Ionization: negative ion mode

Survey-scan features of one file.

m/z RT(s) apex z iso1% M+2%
500.919 43 4.9e2 - - -
502.918 43 3.9e2 1 48 -
501.919 43 3.3e2 - - -
273.962 43 3.1e2 - - -
746.861 43 1.1e2 - - -
860.843 43 8.9e1 - - -
761.845 43 5.8e1 - - -
272.957 43 9.1e2 - - -
288.936 43 5.0e2 1 22 21
516.896 43 4.0e2 1 46 51
402.917 43 3.8e2 1 33 39
274.959 43 3.3e2 1 25 -
114.987 43 3.3e2 - - -
386.940 43 3.0e2 1 40 52
174.956 43 2.7e2 - - -
614.902 43 2.1e2 1 59 83
532.875 43 1.6e2 - - -
744.862 43 1.1e2 - - -
745.856 43 1.1e2 - - -
730.882 43 9.5e1 - - -
304.916 43 9.4e1 - - -
762.833 43 8.2e1 - - -
618.888 43 7.4e1 - - -
534.876 43 6.7e1 - - -
647.861 43 6.4e1 - - -
874.821 43 6.2e1 - - -
1104.767 43 5.4e1 - - -
976.818 43 4.8e1 - - -
843.855 43 4.3e1 - - -
146.957 43 4.2e1 - - -
630.880 44 2.2e2 1 63 73
728.881 44 7.7e1 - - -
115.991 44 6.3e1 - - -
116.988 44 6.2e1 - - -
160.979 45 1.3e2 - - -
158.976 46 8.1e2 - - -
159.980 46 1.8e2 - - -
160.976 46 1.7e2 - - -
326.903 46 6.3e2 - - -
410.863 46 5.4e2 - - -
662.750 46 1.3e2 - - -
145.932 46 6.7e1 - - -
190.928 46 6.2e1 - - -
800.649 47 5.9e2 - - -
884.614 47 4.8e2 - - -
550.765 47 4.2e2 - - -
802.652 47 4.2e2 - - -
718.687 47 4.0e2 - - -
634.725 47 4.0e2 - - -
1052.534 47 3.0e2 - - -
1054.539 47 2.9e2 1 28 -
1138.508 47 2.7e2 - - -
1222.460 47 2.5e2 - - -
1390.388 47 1.9e2 - - -
784.679 47 1.1e2 - - -
364.871 47 1.1e2 - - -
700.717 47 1.0e2 - - -
1305.428 47 9.6e1 - - -
786.672 47 7.5e1 - - -
296.881 47 1.3e3 - - -
380.842 47 1.1e3 - - -
548.766 47 8.8e2 - - -
464.804 47 8.7e2 - - -
716.689 47 6.4e2 - - -
212.921 47 4.8e2 - - -
382.845 47 3.5e2 - - -
298.882 47 3.5e2 - - -
466.804 47 3.3e2 - - -
112.986 47 1.9e2 - - -
1558.312 47 1.2e2 - - -
214.922 47 9.0e1 - - -
1307.430 47 8.8e1 - - -
1644.269 47 8.6e1 - - -
552.767 47 8.6e1 - - -
1473.350 47 5.9e1 - - -
806.609 48 7.4e2 - - -
638.684 48 4.4e2 - - -
130.959 48 2.8e2 - - -
128.957 48 2.8e3 - - -
896.539 48 1.8e2 - - -
341.031 48 1.0e2 - - -
129.965 48 8.2e1 - - -
257.066 49 3.7e2 - - -
173.102 49 9.0e2 - - -
104.034 49 8.1e2 - - -
131.081 49 3.1e2 - - -
131.046 50 5.2e2 - - -
108.903 50 4.5e2 - - -
333.060 50 1.3e2 - - -
132.030 50 8.5e2 - - -
110.900 50 3.5e2 - - -
127.050 50 2.0e2 - - -
170.903 50 1.0e2 - - -
245.043 51 2.5e2 - - -
195.051 51 1.4e2 - - -
232.900 51 1.3e2 - - -
162.938 51 1.5e3 - - -
570.737 51 8.2e1 - - -
333.855 51 7.8e1 - - -
259.025 52 1.3e2 - - -
107.994 52 5.5e1 - - -
102.056 52 5.2e1 - - -
165.041 53 5.9e1 - - -
135.028 54 7.0e1 - - -
126.906 55 7.2e1 - - -
738.938 55 5.8e1 - - -
565.046 55 5.8e2 1 16 -
316.742 55 2.2e2 - - -
535.040 55 6.2e1 - - -
575.014 56 3.9e2 - - -
606.064 56 1.4e2 - - -
267.073 56 7.0e1 - - -
439.077 56 4.4e3 - - -
1161.268 56 7.5e2 1 41 30
379.084 56 6.0e2 - - -
719.198 56 3.7e2 - - -
261.074 56 1.9e2 - - -
505.055 56 1.5e2 - - -
1259.249 56 1.3e2 - - -
945.124 56 1.0e2 - - -
513.013 56 5.8e1 - - -
137.918 56 5.3e1 - - -
404.100 57 2.2e3 - - -
781.198 57 2.0e3 1 28 10
341.102 57 1.7e3 - - -
377.080 57 1.6e3 1 17 -
601.133 57 1.1e3 1 20 -
422.023 57 1.1e3 - - -
566.154 57 1.0e3 1 24 -
683.222 57 8.7e2 1 27 -
440.089 57 6.6e2 - - -
1123.318 57 5.0e2 1 44 -
943.254 57 4.2e2 - - -
1503.393 57 4.1e2 - - -
819.149 57 3.8e2 1 50 30
376.038 57 3.6e2 - - -
405.109 57 3.5e2 1 34 -
342.114 57 3.3e2 1 27 -
209.067 57 3.3e2 - - -
242.080 57 2.9e2 - - -
539.138 57 2.9e2 - - -
746.224 57 2.9e2 - - -
503.161 57 2.9e2 - - -
441.085 57 2.9e2 - - -
179.056 57 2.6e2 - - -
1004.217 57 2.5e2 1 51 -
175.025 57 2.3e2 - - -
531.121 57 2.0e2 - - -
189.005 57 2.0e2 - - -
584.196 57 1.7e2 - - -
1323.315 57 1.5e2 - - -
643.172 57 1.4e2 - - -
736.135 57 1.3e2 - - -
135.921 57 1.0e2 - - -
323.033 57 9.1e1 - - -
913.267 57 8.6e1 - - -
646.153 57 8.5e1 - - -
517.150 57 8.3e1 - - -
834.112 57 6.7e1 - - -
113.029 57 5.8e1 - - -
473.150 57 5.6e1 - - -
1224.292 57 5.0e1 - - -
224.070 57 4.8e1 - - -
101.026 57 4.7e1 - - -
760.077 57 1.1e2 1 35 -
306.079 57 6.4e1 - - -
115.003 58 1.8e2 - - -
920.118 58 9.2e1 - - -
492.000 58 7.2e1 - - -
133.013 59 3.5e2 1 5 -
232.890 60 1.4e2 - - -
612.949 60 4.8e1 - - -
259.027 60 4.5e1 - - -
603.007 61 7.9e1 - - -
566.050 62 9.2e1 1 33 -
503.159 69 1.1e2 1 21 -
601.134 69 7.4e1 1 27 -
503.164 70 1.2e2 - - -
306.078 72 2.2e2 - - -
137.008 72 4.5e1 - - -
272.088 73 5.1e1 - - -
493.953 75 5.7e1 - - -
137.011 75 4.3e1 - - -
424.029 78 1.1e2 - - -
422.024 79 6.8e2 - - -
456.945 80 5.6e1 - - -
337.077 81 7.4e1 - - -
741.031 82 7.4e1 - - -
161.988 82 6.2e1 - - -
770.977 82 6.2e1 - - -
690.010 82 5.0e1 - - -
756.018 82 2.9e2 - - -
362.030 82 6.2e1 - - -
248.847 82 4.3e1 - - -
437.986 83 8.6e1 - - -
758.015 83 8.5e1 - - -
1130.024 83 5.6e1 - - -
274.994 83 5.1e1 - - -
771.967 83 4.4e1 1 67 -
717.058 83 1.0e2 - - -
